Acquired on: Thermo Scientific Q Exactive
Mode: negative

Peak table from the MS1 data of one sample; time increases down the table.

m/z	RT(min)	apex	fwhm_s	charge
134.916	14.09	4.8e4	7	-
232.893	14.09	3.9e4	13	-
221.053	14.09	3.8e4	9	-
242.052	14.11	2.4e5	6	-
290.119	14.11	2.4e5	7	-
156.927	14.11	1.6e5	7	-
104.069	14.11	9.3e4	7	-
194.937	14.11	9.0e4	14	-
215.033	14.11	7.9e4	7	-
359.125	14.11	6.4e4	11	-
202.903	14.11	4.6e4	11	-
201.904	14.11	4.1e4	16	-
176.949	14.11	4.0e4	10	-
161.045	14.14	2.6e5	9	-
286.177	14.14	2.0e5	10	1
219.002	14.14	1.7e5	32	-
304.134	14.14	1.6e5	7	-
247.033	14.14	1.5e5	10	-
104.002	14.14	5.3e4	20	-
159.023	14.14	4.6e4	14	-
125.024	14.14	4.4e4	7	-
198.905	14.14	4.2e4	24	-
204.986	14.16	2.1e5	33	-
261.049	14.16	1.8e5	10	-
77.015	14.16	1.8e5	7	-
277.033	14.16	4.8e4	7	-
337.054	14.16	4.5e4	8	-
275.065	14.16	4.2e4	17	-
200.892	14.16	4.1e4	11	-
156.967	14.16	4.0e4	26	-
407.089	14.19	6.5e4	20	-
330.870	14.19	5.4e4	20	-
336.817	14.19	4.8e4	29	-
95.986	14.19	4.4e4	27	-
236.861	14.21	4.1e5	24	-
132.946	14.21	2.2e5	17	-
198.897	14.21	1.5e5	16	-
314.980	14.21	1.1e5	20	-
157.013	14.21	8.1e4	7	-
472.207	14.21	7.1e4	14	-
157.010	14.21	6.7e4	14	-
156.971	14.21	6.2e4	13	-
448.846	14.21	5.9e4	13	-
396.838	14.21	5.7e4	21	-
239.968	14.21	5.5e4	14	-
156.970	14.21	5.5e4	17	-
97.976	14.21	4.6e4	6	-
276.874	14.21	4.3e4	16	-
337.945	14.21	4.0e4	11	-
216.028	14.23	3.1e5	18	-
96.976	14.23	2.8e5	39	-
334.838	14.23	2.2e5	21	-
296.882	14.23	2.0e5	16	-
174.934	14.23	1.7e5	17	-
159.939	14.23	1.3e5	14	-
412.167	14.23	1.1e5	13	-
157.013	14.23	9.2e4	13	-
238.859	14.23	8.6e4	24	-
160.968	14.23	7.9e4	18	-
352.867	14.23	6.7e4	13	-
156.945	14.23	6.3e4	16	-
280.043	14.23	5.9e4	23	-
156.962	14.23	5.2e4	6	-
75.029	14.23	4.5e4	53	-
272.969	14.23	4.4e4	26	-
292.827	14.23	4.3e4	29	-
299.989	14.23	4.2e4	11	-
96.009	14.23	4.0e4	141	-
142.944	14.23	3.8e4	17	-
394.859	14.26	1.7e5	14	-
490.856	14.26	1.5e5	11	-
354.924	14.26	1.3e5	11	-
216.994	14.26	6.7e4	26	-
588.833	14.26	6.4e4	10	-
172.001	14.26	6.1e4	18	-
97.977	14.26	5.3e4	11	-
157.931	14.26	4.7e4	16	-
214.905	14.26	4.6e4	14	-
230.913	14.26	4.4e4	23	-
454.880	14.26	4.3e4	6	-
212.957	14.28	3.7e5	16	-
408.911	14.28	3.7e5	10	1
450.921	14.28	2.5e5	9	-
256.947	14.28	2.4e5	14	-
511.146	14.28	2.3e5	11	-
451.126	14.28	2.3e5	11	-
350.869	14.28	2.1e5	14	-
352.146	14.28	1.5e5	11	-
452.901	14.28	1.4e5	10	-
458.191	14.28	1.0e5	14	-
229.093	14.28	1.0e5	11	-
506.888	14.28	8.7e4	10	-
203.991	14.28	7.7e4	32	-
134.943	14.28	7.7e4	17	-
609.124	14.28	7.5e4	11	-
143.970	14.28	7.5e4	16	-
550.877	14.28	6.6e4	10	-
336.971	14.28	6.5e4	13	-
336.836	14.28	6.5e4	21	-
396.857	14.28	6.0e4	14	-
116.978	14.28	5.8e4	17	-
492.854	14.28	5.8e4	10	-
299.002	14.28	5.8e4	21	-
452.919	14.28	5.7e4	10	-
388.911	14.28	5.6e4	13	-
139.975	14.28	5.6e4	23	-
335.138	14.28	5.5e4	13	-
214.955	14.28	5.4e4	14	-
412.957	14.28	4.6e4	11	-
590.813	14.28	4.4e4	9	-
160.001	14.28	3.8e4	24	-
172.985	14.28	3.7e4	14	-
160.937	14.28	3.7e4	11	-
192.957	14.30	2.8e5	21	-
290.934	14.30	1.1e5	16	-
159.965	14.30	8.4e4	31	-
432.815	14.30	8.2e4	17	-
492.836	14.30	7.4e4	13	-
328.890	14.30	6.0e4	11	-
434.794	14.30	5.3e4	23	-
298.880	14.30	5.0e4	14	-
258.945	14.30	4.0e4	13	-
549.102	14.30	4.0e4	11	-
530.791	14.30	3.8e4	10	-
116.959	14.33	1.7e5	30	-
374.949	14.33	1.0e5	19	-
106.041	14.37	6.2e4	44	-
229.009	14.37	4.7e4	143	-
145.098	14.37	4.4e4	44	-
160.949	14.40	2.5e5	31	-
121.013	14.40	4.3e4	11	-
77.015	14.42	1.5e5	36	-
141.071	14.42	4.1e4	13	-
132.900	14.42	4.0e4	20	-
136.891	14.47	2.7e5	20	-
155.065	14.49	1.3e5	11	-
120.012	14.52	6.6e4	30	-
255.013	14.54	4.8e4	16	-
162.939	14.57	2.2e5	19	-
96.969	14.57	9.5e4	26	-
93.046	14.57	8.1e4	21	-
161.944	14.57	5.8e4	19	-
110.072	14.57	4.8e4	19	-
117.955	14.57	4.6e4	29	-
76.970	14.59	1.9e5	43	-
95.980	14.59	1.2e5	36	-
270.003	14.59	9.6e4	23	-
365.051	14.59	4.3e4	21	-
248.072	14.59	4.2e4	19	-
278.929	14.61	1.0e5	9	-
236.918	14.61	9.1e4	7	-
220.887	14.61	8.9e4	10	-
318.864	14.61	6.9e4	12	-
137.035	14.61	4.7e4	108	-
189.013	14.64	1.6e5	13	-
203.028	14.64	9.6e4	11	-
138.970	14.64	3.7e4	24	-
220.944	14.66	1.7e5	8	-
158.995	14.66	1.2e5	7	-
112.985	14.66	1.1e5	141	-
196.983	14.69	1.8e5	8	-
100.985	14.69	1.4e5	10	-
144.975	14.69	1.1e5	6	-
286.916	14.69	8.0e4	6	-
134.973	14.69	3.9e4	8	-
195.905	14.71	1.2e5	17	-
302.947	14.71	1.2e5	7	-
162.960	14.71	7.2e4	7	-
188.939	14.71	5.8e4	7	-
310.935	14.71	5.8e4	6	-
192.911	14.71	5.8e4	17	-
116.969	14.71	5.7e4	7	-
156.944	14.71	5.1e4	7	-
122.025	14.71	4.7e4	7	-
278.986	14.73	4.0e5	8	-
262.955	14.73	3.8e5	8	-
344.958	14.73	2.9e5	7	-
232.979	14.73	2.9e5	6	-
270.942	14.73	1.9e5	10	-
232.924	14.73	1.7e5	4	-
76.970	14.73	1.5e5	7	-
235.953	14.73	1.3e5	4	-
173.957	14.73	1.3e5	6	-
384.950	14.73	1.1e5	7	-
98.975	14.73	8.8e4	15	-
174.955	14.73	8.1e4	6	-
155.947	14.73	8.1e4	6	-
256.961	14.73	7.5e4	8	-
257.015	14.73	7.5e4	6	-
86.025	14.73	6.7e4	156	-
197.993	14.73	6.6e4	7	-
256.995	14.73	5.5e4	7	-
392.938	14.73	5.3e4	11	-
300.991	14.73	4.5e4	6	-
516.950	14.76	3.0e5	10	-
352.945	14.76	2.4e5	8	-
426.961	14.76	2.3e5	10	-
508.963	14.76	2.2e5	8	-
343.001	14.76	1.9e5	17	-
156.001	14.76	1.8e5	38	-
258.986	14.76	1.4e5	10	-
313.171	14.76	1.3e5	10	-
235.181	14.76	1.1e5	14	-
178.983	14.76	8.8e4	4	-
168.066	14.76	7.3e4	4	-
466.953	14.76	7.1e4	7	-
290.023	14.76	5.9e4	6	-
166.983	14.78	3.6e5	7	-
434.948	14.78	1.8e5	11	-
299.006	14.78	1.8e5	14	-
227.004	14.78	1.4e5	15	-
155.032	14.78	1.3e5	10	-
381.009	14.78	1.2e5	19	-
638.946	14.78	1.2e5	11	-
245.097	14.78	1.1e5	6	-
395.174	14.78	9.4e4	10	-
404.998	14.78	8.7e4	12	-
258.047	14.78	8.0e4	4	-
704.918	14.78	6.8e4	8	-
248.996	14.78	4.4e4	7	-
197.048	14.80	2.8e5	11	-
590.967	14.80	2.3e5	14	-
225.994	14.80	1.8e5	7	-
265.075	14.80	1.8e5	8	-
494.969	14.80	1.7e5	14	-
524.966	14.80	1.6e5	6	-
137.027	14.80	1.6e5	10	-
524.995	14.80	1.4e5	8	-
283.028	14.80	1.4e5	11	-
215.015	14.80	1.2e5	8	-
268.041	14.80	1.2e5	11	-
136.991	14.80	1.0e5	94	-
364.060	14.80	9.0e4	16	-
365.031	14.80	8.9e4	7	-
512.986	14.83	3.7e5	16	-
201.020	14.83	3.1e5	12	-
442.992	14.83	3.0e5	11	-
598.954	14.83	2.8e5	17	-
565.968	14.83	1.7e5	8	-
681.961	14.83	1.3e5	14	-
141.124	14.83	1.2e5	6	-
331.000	14.83	1.2e5	14	-
267.090	14.83	1.1e5	10	-
282.057	14.83	1.1e5	11	-
322.995	14.83	8.3e4	21	-
446.063	14.83	5.0e4	6	-
283.023	14.83	3.8e4	10	-
140.992	14.85	3.4e5	12	-
347.019	14.85	3.1e5	21	-
504.970	14.85	2.7e5	11	-
141.047	14.85	2.3e5	15	-
198.975	14.85	1.6e5	10	-
263.148	14.85	1.5e5	20	-
432.047	14.85	1.3e5	15	-
99.038	14.85	1.2e5	17	-
141.064	14.85	8.5e4	11	-
649.008	14.87	4.2e5	18	-
429.022	14.87	2.5e5	17	-
721.958	14.87	2.4e5	13	-
576.972	14.87	2.0e5	12	-
639.955	14.87	1.2e5	7	-
140.910	14.87	1.1e5	4	-
731.012	14.89	3.1e5	11	-
803.961	14.89	2.8e5	11	-
647.971	14.89	2.7e5	14	-
754.973	14.89	2.4e5	11	-
352.212	14.89	2.1e5	14	-
672.970	14.89	1.8e5	14	-
224.999	14.89	1.8e5	17	-
425.004	14.89	1.7e5	17	-
669.978	14.89	1.4e5	13	-
918.978	14.89	6.9e4	13	-
135.045	14.89	6.8e4	14	-
742.008	14.89	5.3e4	12	-
628.476	14.92	2.6e5	13	-
141.196	14.92	2.0e5	12	-
140.837	14.92	1.8e5	12	-
82.002	14.92	1.5e5	9	-
636.493	14.92	1.3e5	15	-
822.981	14.94	4.2e5	16	-
118.969	14.94	3.9e5	20	-
362.981	14.94	2.9e5	15	-
874.486	14.94	2.6e5	7	-
471.008	14.94	2.6e5	14	-
404.003	14.94	1.7e5	22	-
513.488	14.94	1.5e5	11	-
720.950	14.94	1.5e5	6	-
156.998	14.94	1.5e5	18	-
511.017	14.94	1.4e5	13	-
143.075	14.94	1.1e5	15	-
608.990	14.94	8.5e4	10	-
966.958	14.94	8.5e4	10	-
427.299	14.94	6.1e4	14	-
265.016	14.96	3.0e5	15	-
546.473	14.96	2.1e5	9	-
606.969	14.96	1.9e5	7	-
374.005	14.96	1.9e5	9	-
802.952	14.96	1.9e5	7	-
884.955	14.96	1.6e5	14	-
180.932	14.96	1.1e5	18	-
463.012	14.96	1.1e5	20	-
113.993	14.96	6.5e4	17	-
860.994	14.99	3.7e5	14	-
885.964	14.99	3.5e5	5	-
740.978	14.99	3.5e5	16	-
534.493	14.99	3.3e5	11	-
717.017	14.99	2.7e5	17	-
845.464	14.99	2.3e5	6	2
344.810	14.99	1.9e5	17	-
203.032	14.99	1.9e5	12	-
345.219	14.99	1.9e5	21	-
785.515	14.99	1.9e5	5	-
751.481	15.01	3.4e5	17	-
904.983	15.01	2.1e5	15	-
688.974	15.01	1.9e5	16	-
621.997	15.01	9.8e4	6	-
97.026	15.01	5.4e4	17	-
955.986	15.02	4.1e5	15	-
280.978	15.02	3.3e5	11	-
619.019	15.02	2.6e5	4	-
945.009	15.02	2.6e5	4	-
595.490	15.02	2.3e5	12	-
155.032	15.02	2.2e5	9	-
867.015	15.02	2.1e5	10	-
554.489	15.02	2.1e5	12	-
837.995	15.02	1.9e5	5	-
879.498	15.02	8.8e4	6	-
125.993	15.02	7.0e4	17	-
650.013	15.02	6.4e4	6	-
785.014	15.03	3.9e5	5	-
673.027	15.03	2.8e5	16	-
886.466	15.03	8.8e4	14	-
892.527	15.03	7.6e4	12	-
658.500	15.03	7.1e4	5	-
128.004	15.04	3.8e5	7	-
728.522	15.04	2.1e5	5	-
636.018	15.04	2.0e5	5	-
388.272	15.04	1.6e5	28	-
209.999	15.04	1.6e5	22	-
305.100	15.04	6.8e4	19	-
82.003	15.05	3.5e5	2	-
699.000	15.06	3.4e5	17	-
140.009	15.06	1.4e5	18	-
224.130	15.06	1.2e5	27	-
646.018	15.07	2.6e5	11	-
511.026	15.07	2.2e5	8	-
444.984	15.07	2.1e5	6	-
375.178	15.07	1.8e5	24	-
554.014	15.07	2.6e5	7	-
619.019	15.07	2.2e5	6	-
961.000	15.07	1.8e5	4	-
669.001	15.07	7.0e4	14	-
526.987	15.08	2.1e5	8	-
755.992	15.08	1.5e5	3	-
563.514	15.08	1.4e5	4	-
113.993	15.08	7.0e4	6	-
72.072	15.08	6.0e4	11	-
729.972	15.08	5.6e4	2	-
785.014	15.09	3.5e5	3	-
82.003	15.09	2.6e5	11	-
703.513	15.09	1.4e5	8	-
124.001	15.10	3.7e5	20	-
534.493	15.10	3.5e5	14	-
236.065	15.10	3.1e5	3	-
985.508	15.10	2.9e5	8	-
255.233	15.10	2.2e5	3	-
701.022	15.10	1.7e5	6	-
942.996	15.10	1.6e5	19	-
329.988	15.10	8.7e4	6	-
915.486	15.11	3.5e5	18	-
949.020	15.11	2.9e5	2	-
744.011	15.11	2.9e5	3	-
636.042	15.11	2.8e5	17	-
956.486	15.11	2.7e5	2	-
813.014	15.11	2.4e5	10	-
306.196	15.11	2.1e5	28	-
839.544	15.11	1.6e5	5	-
647.971	15.11	8.1e4	3	-
505.767	15.12	5.1e4	4	-
563.012	15.13	4.2e5	12	-
550.624	15.13	4.1e5	22	-
674.538	15.13	3.7e5	8	-
343.001	15.13	9.3e4	5	-
675.038	15.13	9.1e4	9	-
144.024	15.14	3.8e5	36	-
710.480	15.14	2.8e5	4	-
429.022	15.14	2.7e5	6	-
833.483	15.14	2.5e5	21	-
949.521	15.14	9.3e4	6	-
826.014	15.15	2.5e5	6	-
744.513	15.15	1.8e5	6	-
197.048	15.15	1.6e5	7	-
210.007	15.15	6.0e4	6	-
662.009	15.17	3.6e5	8	-
592.027	15.17	3.6e5	24	-
633.538	15.17	2.8e5	25	-
577.547	15.17	8.8e4	23	-
537.016	15.18	4.1e5	13	-
551.448	15.18	3.7e5	19	-
292.003	15.18	6.1e4	25	-
